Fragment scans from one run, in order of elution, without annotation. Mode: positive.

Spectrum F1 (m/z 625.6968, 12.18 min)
vs [>50%]:
623.4255 622.4235 562.3781 525.3543 496.3269 467.3154 417.7739 417.2607 409.2694 389.2528 388.2507 226.9550 216.9275 158.9691
s [20-50%]:
620.9230 598.4018 579.3865 496.8359 475.3042 467.8172 438.7938 438.2893 405.2456 402.2618 351.2266 218.9229 184.8944 108.0924

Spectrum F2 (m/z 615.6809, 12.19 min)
vs [>50%]:
612.3979 554.3749 511.3428 409.2659 226.9557 216.9262 175.1360 158.9685 90.9824
s [20-50%]:
613.3853 593.3817 545.3624 482.3193 467.3141 460.3096 453.2900 438.2951 409.7694 395.7542 395.2599 389.2605 380.2545 117.0955

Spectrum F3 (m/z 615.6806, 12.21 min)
vs [>50%]:
612.3954 467.3169 409.2766 226.9578
s [20-50%]:
613.3240 482.3168 453.2955 424.2764 389.2560 243.9436 158.9702 117.0960 90.9813

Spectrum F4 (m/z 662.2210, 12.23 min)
vs [>50%]:
627.4257 576.3878 569.3774 563.3763 562.3774 554.3793 548.3520 533.3600 525.3515 511.3379 496.3351 468.3029 461.3025 460.3050 447.2940 438.7925 438.2971 432.7791 432.2790 431.2806 403.2513 395.2565 389.2549 226.9581 175.1393 157.1265 117.0973 99.0876

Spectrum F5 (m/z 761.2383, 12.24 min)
vs [>50%]:
737.5040 621.4205 554.3805 525.3564 496.3340 467.3117 447.2974 438.2907 409.2710
s [20-50%]:
679.4638 612.4195 583.8949 583.3934 563.3788 525.8578 505.3379 496.8341 467.8123 438.7932 409.7729 389.2541 380.7531 380.2495 233.1791 186.1289 175.1370 157.1093 117.0963

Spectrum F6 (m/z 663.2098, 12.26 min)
vs [>50%]:
606.4025 555.3680 525.3578 496.3365 475.3109 467.3084 447.2938 431.2827 424.2790 402.2609 389.2521 380.2451 226.9544 158.9695 117.0938
s [20-50%]:
554.8740 540.3561 505.3390 496.8268 490.3093 460.3014 438.2814 433.2734 410.2621 409.2695 175.1357 157.1269 133.0918

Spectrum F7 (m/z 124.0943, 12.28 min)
vs [>50%]:
124.0917
s [20-50%]:
122.1009 83.0665
m [5-20%]:
121.0937 107.0657 106.0692 105.0515
w [<5%]:
108.0780 79.0626 64.9347 62.9358

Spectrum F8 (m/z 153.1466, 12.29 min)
vs [>50%]:
153.1439
m [5-20%]:
151.1299 136.0988 125.1105 110.0888 109.0812 96.0838 94.0713
w [<5%]:
123.0946 111.0976

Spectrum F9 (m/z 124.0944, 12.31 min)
vs [>50%]:
124.0928
s [20-50%]:
122.1014 83.0662
m [5-20%]:
121.0956 107.0666
w [<5%]:
106.0708 105.0493 84.0696 79.0613 66.0396

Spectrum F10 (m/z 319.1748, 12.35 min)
vs [>50%]:
184.8938
s [20-50%]:
238.1092 237.1113 213.1181

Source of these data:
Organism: Mus musculus
Instrument: impact
Latitude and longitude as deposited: 32.84 N, 117.26 W
Treatment: Trypanosoma cruzi infection (CL+Luc)
Infection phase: post
Health: Chagas disease (infected)
Extract: 50% methanol
Time: day 28 post-infection
Method: LC-MS C18 positive ESI, maXis Impact
Material: feces
Repository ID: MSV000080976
